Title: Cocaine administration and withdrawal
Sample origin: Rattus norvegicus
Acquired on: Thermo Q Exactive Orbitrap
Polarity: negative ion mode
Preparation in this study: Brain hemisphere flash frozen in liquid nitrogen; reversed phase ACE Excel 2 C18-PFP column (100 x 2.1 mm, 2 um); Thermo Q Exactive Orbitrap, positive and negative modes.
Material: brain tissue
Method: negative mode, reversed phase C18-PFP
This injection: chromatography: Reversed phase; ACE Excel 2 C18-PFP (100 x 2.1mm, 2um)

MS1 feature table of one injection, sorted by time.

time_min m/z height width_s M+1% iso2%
2.89 823.0 6.7e4 2 28 26
2.89 421.2 6.4e4 2 - -
2.89 620.2 5.7e4 2 44 -
2.89 396.3 1.4e5 2 - -
2.89 471.1 1.3e5 2 28 14
2.89 819.0 8.2e4 2 35 -
2.89 428.3 4.3e4 3 28 29
2.91 736.1 9.6e4 2 31 -
2.91 443.8 4.2e4 2 - -
2.91 537.0 7.8e4 2 33 15
2.92 245.1 3.2e5 2 15 2
2.92 606.0 1.3e5 2 55 -
2.92 898.1 6.1e4 2 48 -
2.92 608.0 5.6e4 2 39 6
2.92 491.0 5.5e4 2 26 -
2.93 360.1 5.2e5 4 21 -
2.93 723.0 2.2e5 4 28 24
2.93 362.1 1.9e5 4 17 5
2.93 783.4 6.5e4 2 45 17
2.94 721.0 3.4e5 3 25 -
2.94 743.1 5.3e4 4 32 -
2.94 745.2 5.1e4 3 38 -
2.98 777.2 4.2e4 2 43 -
2.98 735.9 9.7e4 2 46 -
2.98 737.9 3.9e4 2 30 -
3.00 255.1 6.6e5 2 16 2
3.00 751.0 2.5e5 2 42 20
3.00 375.2 5.4e4 2 23 -
3.00 704.9 4.0e4 2 44 9
3.01 350.1 3.9e4 2 19 -
3.06 265.1 3.5e5 2 13 5
3.07 970.2 1.0e5 2 38 7
3.09 293.1 1.1e5 2 18 8
3.11 226.0 1.1e5 2 20 -
3.12 242.0 8.4e5 2 17 -
3.12 244.0 7.5e5 2 12 1
3.12 486.8 2.9e5 2 38 -
3.12 484.8 1.6e5 2 - -
3.12 488.8 1.5e5 2 25 7
3.12 509.0 8.7e4 2 20 -
3.12 511.1 3.9e4 2 27 8
3.13 486.1 9.6e4 2 - -
3.13 998.7 4.3e4 2 24 -
3.13 507.0 4.1e4 2 24 -
3.14 528.3 7.1e4 2 31 8
3.15 858.6 3.9e4 3 30 -
3.27 337.1 6.2e4 2 28 4
3.43 935.3 5.8e4 4 33 -
3.44 996.1 5.9e4 3 - -
3.44 995.6 3.9e4 4 - -
3.45 996.7 3.9e4 2 18 -
3.46 850.7 2.4e5 3 32 5
3.46 952.1 1.5e5 2 35 5
3.46 861.6 4.3e4 2 48 -
3.48 329.2 5.0e4 2 21 7
3.52 849.4 5.1e4 2 - -
3.53 849.8 7.6e4 2 - -
3.53 679.6 5.2e4 2 - -
3.59 748.1 4.6e4 2 14 -
3.60 451.4 1.4e5 2 26 4
3.60 798.9 1.1e5 3 - -
3.60 513.2 7.8e4 2 42 8
3.60 638.9 6.2e4 2 - -
3.66 410.3 4.0e4 2 24 5
3.72 881.9 1.0e5 4 - -
3.73 881.6 1.0e5 4 49 1
3.79 830.9 9.5e4 2 18 -
3.80 869.5 4.4e4 3 50 20
3.83 457.2 4.3e4 2 37 12
3.84 665.7 4.4e4 2 14 -
3.90 795.7 7.4e4 3 23 -
3.93 647.8 5.2e4 3 7 -
4.03 930.5 3.8e4 3 22 -
4.06 158.1 2.4e6 2 9 1
4.07 157.2 3.5e5 3 - -
4.07 156.3 6.6e4 2 - -
4.08 827.6 7.3e4 2 - -
4.10 531.3 4.1e4 3 26 17
4.11 487.3 1.0e6 2 26 5
4.11 243.2 2.3e5 2 6 -
4.11 509.3 1.3e5 3 29 8
4.11 975.4 1.1e5 2 55 18
4.11 997.4 6.1e4 2 61 21
4.12 444.3 5.2e4 2 32 6
4.13 283.2 1.5e5 2 17 3
4.13 906.7 4.6e4 1 15 -
4.16 410.3 4.8e4 2 30 -
4.17 444.3 1.3e5 2 26 -
4.22 446.3 5.6e4 2 29 8
4.30 549.4 4.3e4 2 33 8
4.40 285.2 3.9e5 2 20 3
4.40 142.2 4.4e4 2 - -
4.46 444.3 6.8e4 2 32 -
4.46 309.2 6.2e4 2 21 -
4.46 471.3 5.9e4 2 31 -
4.51 471.3 1.2e5 2 25 5
4.54 333.2 1.8e5 2 28 5
4.60 157.1 5.4e4 2 18 -
4.62 335.2 7.3e4 2 22 8
4.62 239.2 7.9e4 2 16 -
4.65 377.0 4.9e4 2 22 8
4.65 293.2 5.4e5 2 19 4
4.67 311.3 7.7e5 2 19 3
4.67 333.2 7.5e4 2 27 -
4.67 155.2 7.3e4 2 - -
4.68 243.2 2.5e5 2 14 3
4.69 305.1 6.3e4 2 20 -
4.72 335.3 4.6e4 2 23 -
4.73 422.3 5.7e4 2 27 -
4.81 379.9 1.2e5 2 24 -
4.81 382.0 7.3e4 2 19 23
4.82 422.3 1.2e5 2 28 8
4.87 313.3 4.1e5 2 20 3
4.87 277.2 6.4e4 2 27 8
4.87 156.2 5.0e4 2 - -
4.87 213.1 4.2e4 2 14 -
4.87 335.2 4.1e4 4 16 -
4.89 361.3 6.3e4 2 26 -
4.90 190.2 6.5e6 2 11 1
4.90 189.4 1.6e6 2 - -
4.91 241.2 8.2e5 2 14 3
4.91 188.4 1.6e5 2 - -
4.91 215.2 9.1e4 2 12 -
4.93 171.1 5.3e4 2 12 -
4.94 422.3 1.1e5 2 24 11
4.99 422.3 6.3e4 1 - -
4.99 514.3 6.0e4 2 33 17
5.00 243.3 2.4e5 1 16 -
5.01 241.2 3.9e5 2 15 -
5.01 407.3 7.8e5 2 24 4
5.01 491.0 1.1e5 1 31 11
5.01 815.5 7.1e4 2 46 13
5.01 838.6 5.6e4 2 32 -
5.02 239.2 4.1e4 2 - -
5.03 223.2 7.1e4 2 - -
5.03 279.3 7.1e4 2 17 -
5.03 316.1 6.0e4 2 - -
5.03 227.2 5.4e4 2 - -
5.05 243.2 1.5e6 2 15 2
5.06 221.1 1.9e6 2 15 -
5.06 269.2 2.9e5 3 17 -
5.06 267.1 7.2e4 2 - -
5.07 255.2 1.5e5 2 16 -
5.07 197.1 1.1e5 3 13 -
5.07 327.2 5.1e4 3 23 -
5.08 277.2 5.6e5 2 17 -
5.10 249.2 2.1e5 2 18 7
5.10 265.2 4.4e4 2 - -
5.12 271.3 5.9e5 2 17 3
5.12 241.2 2.9e5 2 16 -
5.13 317.1 2.6e5 2 18 -
5.13 659.3 1.3e5 2 24 -
5.13 681.3 4.7e4 2 30 -
5.14 635.3 5.5e5 2 27 9
5.14 295.2 1.6e5 4 - -
5.14 657.3 1.6e5 2 28 -
5.15 391.3 9.3e4 2 28 -
5.15 267.3 6.3e4 2 - -
5.15 319.3 4.3e4 6 34 -
5.15 457.4 4.0e4 2 39 -
5.16 223.2 1.9e6 2 15 2
5.16 293.1 9.3e4 2 - -
5.17 247.1 9.8e6 2 17 2
5.17 494.8 2.2e5 2 - -
5.17 211.2 2.2e5 2 15 -
5.17 199.2 1.0e6 2 11 2
5.18 297.3 5.7e5 2 24 -
5.18 661.3 3.7e5 2 37 -
5.18 683.3 1.1e5 2 24 -
5.18 330.3 7.6e4 1 - -
5.19 285.3 7.6e4 2 - -
5.20 397.2 8.1e4 2 - -
5.22 225.2 5.4e6 2 15 2
5.22 286.2 9.6e4 2 - -
5.22 265.2 6.4e4 2 20 -
5.22 261.3 4.3e4 3 - -
5.23 297.2 5.1e5 2 - -
5.23 994.3 6.0e4 2 - -
5.23 354.8 5.9e4 6 - -
5.23 282.3 4.7e4 6 - -
5.23 249.2 1.5e7 2 16 2
5.23 498.8 3.6e5 3 - -
5.23 294.8 2.4e5 2 25 -
5.23 398.5 1.0e5 3 - -
5.23 273.1 1.0e5 2 17 -
5.23 501.2 7.2e4 2 22 -
5.23 834.3 4.9e4 4 - -
5.24 237.2 6.2e4 3 - -
5.24 439.2 6.2e4 2 - -
5.24 441.3 5.0e4 2 41 15
5.24 832.3 4.9e4 5 - -
5.24 857.7 4.2e4 8 - -
5.25 213.2 1.0e7 2 13 2
5.25 299.3 1.7e6 2 17 2
5.25 281.3 2.0e5 6 - -
5.25 258.9 9.1e4 2 11 -
5.25 426.7 8.3e4 2 - -
5.25 591.4 7.0e4 2 41 -
5.25 462.4 4.5e4 1 - -
5.25 872.4 7.0e4 8 - -
